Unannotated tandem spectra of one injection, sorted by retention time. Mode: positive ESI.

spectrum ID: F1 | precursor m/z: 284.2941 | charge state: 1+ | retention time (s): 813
mz|Abundance
266.057|100
267.283|76
102.132|44
224.121|24
164.101|22
116.146|20
249.291|19
214.155|14
227.194|14
144.155|12
130.105|11
237.190|10
225.163|9
216.069|9
240.223|9
199.083|8
229.161|8
167.149|8
140.050|8
155.173|8
241.242|7
239.206|7
149.117|7
256.313|7
70.892|6
172.182|6
242.219|6
222.205|6
254.981|6
136.031|5
198.060|5
163.175|5
95.120|5
81.099|4
128.990|4

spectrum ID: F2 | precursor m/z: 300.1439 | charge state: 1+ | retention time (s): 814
mz|Abundance
283.300|100
282.146|70
225.233|29
210.965|15
241.777|12
210.258|11
258.102|11
292.290|10
240.026|10
168.142|9
265.229|8
208.222|8
109.145|7
169.051|7
206.119|6
270.205|6
225.923|6
239.092|5
202.243|5
191.227|5
255.156|5
140.963|4
268.115|3
271.137|3
106.028|3

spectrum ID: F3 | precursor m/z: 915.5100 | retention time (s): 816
mz|Abundance
825.355|100
525.243|52
511.209|14
857.341|2
915.512|2
823.887|1
879.197|1
425.209|1

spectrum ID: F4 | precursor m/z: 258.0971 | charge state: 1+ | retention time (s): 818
mz|Abundance
240.127|100
241.190|71
185.993|53
183.229|32
168.107|25
200.004|23
190.139|22
111.107|20
212.090|16
201.066|14
198.190|14
216.966|13
215.116|13
89.066|11
216.021|11
162.198|9
230.113|7
161.093|6
223.204|5
97.125|5
242.194|5
140.024|5
198.967|5
142.014|4
184.135|4
141.093|4
71.009|4
220.054|3
195.066|2

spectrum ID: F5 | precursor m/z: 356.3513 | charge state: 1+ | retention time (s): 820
mz|Abundance
283.226|100
100.083|31
283.835|3
118.100|1

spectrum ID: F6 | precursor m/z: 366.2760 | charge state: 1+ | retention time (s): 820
mz|Abundance
120.975|100
211.187|31
229.175|17
89.014|5
85.038|3
191.219|2
111.018|1

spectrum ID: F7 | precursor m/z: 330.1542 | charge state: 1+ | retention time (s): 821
mz|Abundance
186.078|100
312.198|35
268.242|28
145.075|24
313.127|21
258.154|20
207.132|16
311.326|12
238.242|11
273.145|8
168.109|6
271.157|6
229.281|6
193.159|5
249.153|4
219.227|4
146.984|4
119.073|4
294.048|4
175.063|4
255.053|3
169.138|3
79.099|3
112.056|3
211.010|3
272.099|3
295.016|3
282.214|3
201.109|2
254.149|2
307.707|2
177.103|2
237.026|2
245.070|2
234.169|2
266.105|2

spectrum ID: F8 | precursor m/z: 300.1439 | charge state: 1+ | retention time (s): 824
mz|Abundance
300.148|100
240.026|15
281.863|10
254.198|6
175.982|4
264.320|4
255.137|4
265.054|4
225.091|4
189.241|4
215.058|3
246.103|3
171.152|3
241.996|3
256.188|3
98.990|3
138.050|2
228.061|2
245.072|2
196.907|2
272.303|1
186.189|1

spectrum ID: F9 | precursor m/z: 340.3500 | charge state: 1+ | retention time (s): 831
mz|Abundance
322.308|100
323.294|74
304.277|58
305.284|40
269.253|5
255.297|5
283.295|4
227.188|4
164.112|4
150.102|4
241.209|3
213.228|3
199.183|3
97.064|3
128.107|3
125.142|3
185.133|3
178.181|3
192.184|3
123.090|3
111.149|3
95.085|3
149.105|3
143.136|2
284.311|2
109.138|2
81.076|2
156.179|2
163.088|2
171.179|2
170.207|2
139.088|2
270.306|2
212.168|2
226.181|2
126.163|2

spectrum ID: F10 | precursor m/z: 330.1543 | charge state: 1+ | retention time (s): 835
mz|Abundance
330.154|100
186.046|27
270.235|14
312.259|11
313.306|7
268.299|6
207.139|5
258.122|5
145.128|4
311.255|3
269.298|3
238.282|3
295.225|2
187.006|2
277.293|1
198.165|1
294.001|1
320.739|1
216.138|1
118.061|1
135.007|1
273.060|1
253.068|1
267.311|1
274.303|1
262.192|1
136.035|1
240.034|1
228.016|1
206.164|1
229.239|1
150.150|1
286.010|1
130.147|1
100.094|1

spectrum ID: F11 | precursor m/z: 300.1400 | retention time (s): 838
mz|Abundance
283.192|100
282.306|75
106.028|31
259.061|23
245.156|14
176.193|14
223.186|13
232.018|12
141.166|10
258.108|10
242.862|9
216.028|8
255.096|6
111.924|6
109.070|5
271.270|5
263.888|3

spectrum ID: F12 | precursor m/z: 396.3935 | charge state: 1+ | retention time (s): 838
mz|Abundance
360.311|100
378.321|86
186.022|72
172.006|70
200.038|49
160.007|35
214.053|22
157.991|21
361.314|20
242.084|19
298.146|17
256.100|16
298.251|15
174.022|14
284.131|13
211.079|12
188.037|12
312.162|11
190.017|11
270.115|11
228.069|11
266.959|10
379.327|10
197.063|8
176.001|7
315.158|7
285.163|7
225.096|6
185.997|6
345.132|5
358.186|5
202.051|5
254.079|5
326.343|4
265.715|4

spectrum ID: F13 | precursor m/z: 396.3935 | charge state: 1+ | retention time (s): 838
mz|Abundance
298.158|100
360.292|74
354.275|37
256.137|34
378.208|33
312.208|32
284.176|29
185.990|24
361.370|22
326.211|19
199.959|19
379.379|18
242.077|16
172.146|16
270.140|15
214.103|15
228.040|14
285.201|12
337.309|11
210.957|11
357.965|11
293.225|10
158.027|10
299.195|10
340.131|10
338.836|9
184.071|8
279.084|7
336.171|7
174.058|7
244.117|6
272.134|6
160.008|6
130.044|6
216.235|6
188.008|6

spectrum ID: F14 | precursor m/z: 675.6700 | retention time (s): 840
mz|Abundance
338.342|100
321.315|26
303.302|10
673.322|7
174.121|6
656.275|6
434.309|6
277.246|6
560.803|5

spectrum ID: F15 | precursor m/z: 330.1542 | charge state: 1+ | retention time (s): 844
mz|Abundance
185.987|100
270.313|47
311.229|28
312.276|26
258.106|24
145.189|23
313.171|20
269.328|17
207.129|12
238.147|11
237.278|8
165.216|6
255.190|5
213.054|5
73.103|5
274.132|4
298.264|4
293.996|4
121.053|4
301.219|4
273.284|3
241.007|3
130.045|3
239.027|3
195.076|3
203.083|2
243.270|2
213.955|2
173.105|2
146.959|2
254.066|2
256.247|2
322.292|2
282.959|2
212.205|2
227.062|2

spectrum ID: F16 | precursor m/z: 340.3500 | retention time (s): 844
mz|Abundance
323.302|100
305.270|47
322.401|13
304.323|6
270.248|4
284.324|3
256.284|3
213.247|3
227.266|3
214.237|2
241.202|2
242.211|2
199.238|2
283.097|2
112.017|2
212.245|2
228.201|2
110.147|2
198.246|2
135.155|1
178.207|1
200.230|1
142.145|1
114.126|1
184.221|1
136.129|1
154.132|1
193.223|1
222.273|1
156.194|1
124.166|1
111.147|1
157.161|1
137.159|1
192.152|1
208.172|1

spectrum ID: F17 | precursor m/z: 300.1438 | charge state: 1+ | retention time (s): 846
mz|Abundance
282.179|100
283.215|90
255.068|30
259.125|18
264.235|18
258.166|13
240.004|11
285.177|8
264.946|8
194.129|8
215.838|7
215.002|7
93.114|7
253.169|6
226.276|5
251.978|4
142.103|3
242.134|3

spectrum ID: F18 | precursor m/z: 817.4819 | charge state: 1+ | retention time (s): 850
mz|Abundance
282.942|100
535.455|32
557.414|28
575.456|5
264.933|3
547.238|2
799.421|2
609.245|2
202.986|1

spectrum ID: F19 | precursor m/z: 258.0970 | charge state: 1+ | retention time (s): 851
mz|Abundance
241.233|100
240.219|91
186.059|35
216.027|16
199.085|13
199.921|13
129.096|12
190.042|12
197.900|9
227.147|5
56.998|5
106.091|5
108.944|4
212.202|4
136.152|4
220.067|3
210.994|3
155.993|3
195.185|3
226.190|2
178.021|2

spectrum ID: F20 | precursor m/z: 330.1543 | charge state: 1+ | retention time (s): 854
mz|Abundance
186.101|100
270.293|51
312.316|42
311.245|27
145.052|24
268.314|20
258.094|20
207.155|17
313.255|16
237.284|10
272.113|8
294.092|8
73.083|8
269.255|7
238.253|7
259.244|6
289.076|5
271.234|5
230.075|5
229.121|5
273.089|4
203.158|4
302.159|4
217.201|4
296.367|4
197.185|3
162.039|3
255.316|3
147.128|3
121.127|3
232.243|3
159.198|3
301.278|2
189.114|2
214.015|2
103.059|2

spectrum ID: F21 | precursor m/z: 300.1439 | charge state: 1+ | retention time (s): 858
mz|Abundance
283.327|100
282.247|57
167.933|40
240.134|40
242.148|35
232.241|35
240.922|23
139.065|20
254.285|12
234.183|12
253.257|11
201.023|11

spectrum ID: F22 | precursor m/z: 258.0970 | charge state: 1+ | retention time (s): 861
mz|Abundance
240.179|100
241.122|79
186.204|18
222.014|18
166.109|15
95.097|15
197.152|14
239.199|14
214.958|10
217.124|9
106.028|8
191.200|7
70.082|7
122.999|6
76.103|6
190.078|5
199.823|5
195.118|5
99.102|4
109.033|4
174.807|3
110.960|2

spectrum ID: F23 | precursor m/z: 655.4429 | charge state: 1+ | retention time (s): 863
mz|Abundance
565.528|100
638.451|68
599.298|38
619.184|26
597.433|23
637.460|15
564.617|12
571.095|11
267.154|11
551.154|11
539.251|10
554.948|10
527.396|10
652.159|9
595.514|9
609.435|9
537.209|8
470.274|8
381.263|7
295.071|6
573.300|6
323.285|6
360.016|6
543.325|6
489.252|6
623.465|6
283.339|6
361.118|6
535.058|6
312.292|6
620.042|6
505.247|6
616.694|6
583.456|6
592.398|6
627.216|6

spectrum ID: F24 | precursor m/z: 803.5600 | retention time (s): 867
mz|Abundance
219.159|100
220.118|84
786.387|78
221.166|23
730.455|14
785.198|13
203.098|6
204.150|4
729.424|4
561.231|3
562.260|3
674.313|2
617.383|2
728.670|1
205.199|1
506.206|1
560.598|1
618.360|1
787.108|1
505.190|1

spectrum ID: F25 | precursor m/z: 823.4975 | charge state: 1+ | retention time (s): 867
mz|Abundance
639.438|100
465.297|94
823.487|46
339.289|44
227.068|26
401.209|21
245.094|12
127.015|10
309.279|9
527.215|6
327.314|2
332.894|2
258.910|2
261.804|2
574.684|2
154.905|2
387.718|2
469.464|2
186.111|2
367.144|2
243.175|2

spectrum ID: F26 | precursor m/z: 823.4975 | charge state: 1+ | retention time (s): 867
mz|Abundance
765.394|100
639.397|20
465.285|16

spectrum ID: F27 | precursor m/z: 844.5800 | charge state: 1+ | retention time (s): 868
mz|Abundance
826.530|100
786.304|52
676.440|46
800.325|46
740.937|38
591.310|36
590.557|34
808.326|32
821.394|29
727.195|27
798.812|26
415.714|26
487.057|24
787.268|23
724.323|23
728.703|22
806.257|22
684.101|21
736.899|21
785.349|20
505.075|20
528.365|19
699.329|18
784.631|17
809.165|17
783.859|16
682.497|15
789.726|13
626.468|12
459.281|10
812.050|10
759.671|9
794.298|8
622.466|8
545.152|7
694.705|7

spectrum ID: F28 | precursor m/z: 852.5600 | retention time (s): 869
mz|Abundance
765.507|100
764.891|26
465.298|25
639.410|20
834.384|10
796.322|4
806.852|4
724.351|3
835.217|3
720.342|3
567.363|2
773.211|2
784.642|2
675.957|2
808.413|2
762.768|1
735.702|1
280.976|1
694.563|1
636.301|1
722.213|1
839.215|1
735.038|1

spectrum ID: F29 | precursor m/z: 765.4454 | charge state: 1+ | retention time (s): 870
mz|Abundance
465.297|100
639.438|97
339.289|92
227.068|72
401.208|52
127.015|49
245.094|45
309.279|30
189.031|13
301.156|6
765.437|6
241.062|6
197.057|6
527.218|4
213.053|2
179.046|2
95.085|2
109.101|1
101.059|1
747.442|1
583.377|1
239.239|1

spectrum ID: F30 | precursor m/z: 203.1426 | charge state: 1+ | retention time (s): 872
mz|Abundance
175.182|100
142.978|85
145.155|71
185.175|38
188.145|27
157.072|26
133.095|22
109.054|16
141.874|9
159.114|9
147.151|8
78.929|7
105.007|6
123.000|5
69.043|4

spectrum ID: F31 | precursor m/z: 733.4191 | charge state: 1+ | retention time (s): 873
mz|Abundance
433.222|100
677.311|18
495.143|18
433.853|3
439.094|2

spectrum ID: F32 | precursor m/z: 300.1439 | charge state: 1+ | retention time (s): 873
mz|Abundance
283.323|100
253.262|46
168.037|34
214.096|31
265.189|26
110.112|23
200.200|21
258.094|17
240.093|17
270.323|12
254.269|12
215.179|11
171.029|10
181.181|6
96.128|5
198.114|4

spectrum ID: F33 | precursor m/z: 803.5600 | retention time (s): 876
mz|Abundance
219.088|100
220.119|77
786.441|58
785.721|23
221.125|20
730.433|11
203.255|6
729.462|6
562.202|4
784.506|4
204.179|3
561.116|3
505.236|2
205.221|2
189.153|1
617.615|1
673.320|1
783.341|1
674.254|1
506.187|1

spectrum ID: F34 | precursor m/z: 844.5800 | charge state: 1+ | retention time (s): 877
mz|Abundance
826.544|100
786.441|61
809.057|37
505.145|29
729.312|24
785.766|23
488.353|18
506.230|16
520.629|16
612.239|15
459.212|15
787.243|14
788.354|13
712.338|12
738.194|11
827.647|11
800.339|11
816.497|10
658.959|10
339.164|10
626.089|10
544.496|10
683.315|9
325.169|9
799.036|9
726.616|8
839.512|7
769.027|6
521.768|6
404.210|6
473.894|5
758.751|5
759.862|5
550.029|5
764.883|5
625.448|4

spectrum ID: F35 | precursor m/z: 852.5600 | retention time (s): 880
mz|Abundance
835.477|100
834.568|86
795.492|66
794.583|66
793.738|46
732.520|42
764.664|35
736.416|30
721.177|28
767.317|27
822.287|25
640.109|25
823.848|24
810.451|22
716.537|21
792.556|21
840.457|20
589.449|20
765.580|19
552.729|18
754.650|17
749.093|17
815.130|17
686.677|16
816.374|16
768.163|16
784.718|15
514.333|15
811.610|14
820.161|14
610.541|14
737.442|13
780.474|13
817.182|13
706.186|13
637.216|12

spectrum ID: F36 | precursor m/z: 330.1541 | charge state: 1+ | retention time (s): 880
mz|Abundance
330.155|100
186.058|21
145.104|13
258.098|2

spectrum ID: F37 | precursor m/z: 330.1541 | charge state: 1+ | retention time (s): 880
mz|Abundance
186.067|100
145.098|28
268.309|26
270.237|21
312.191|18
207.134|17
256.230|16
258.087|14
313.313|11
255.278|11
311.270|9
187.127|8
130.116|6
295.283|5
183.196|4
171.146|4
200.064|4
238.177|3
241.304|3
237.168|3
231.201|3
213.128|3
133.143|3
271.993|3
96.977|2
285.270|2
288.837|2
224.096|1
148.926|1
293.965|1
136.039|1
254.002|1
252.140|1
107.990|1
185.130|1
147.093|1

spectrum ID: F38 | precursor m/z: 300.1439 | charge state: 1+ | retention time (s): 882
mz|Abundance
283.202|100
282.304|57
168.169|24
240.199|22
226.096|19
254.115|18
242.096|15
202.020|13
240.956|12
103.136|12
268.309|12
189.181|12
184.951|11
258.018|9
81.104|9
183.086|8
165.090|6
264.925|5
258.802|5
198.962|3
108.030|3

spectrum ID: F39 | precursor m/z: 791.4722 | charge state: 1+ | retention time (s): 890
mz|Abundance
433.271|100
495.190|47
439.128|36
195.042|25
791.461|7
733.416|5
652.516|4
167.926|3
677.373|3
352.789|3
472.751|3
528.860|3
646.874|2
162.150|2
130.921|2

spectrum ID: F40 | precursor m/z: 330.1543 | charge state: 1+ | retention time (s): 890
mz|Abundance
330.155|100
186.058|21
145.104|13
258.098|2

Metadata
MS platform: LTQ Velos ETD
This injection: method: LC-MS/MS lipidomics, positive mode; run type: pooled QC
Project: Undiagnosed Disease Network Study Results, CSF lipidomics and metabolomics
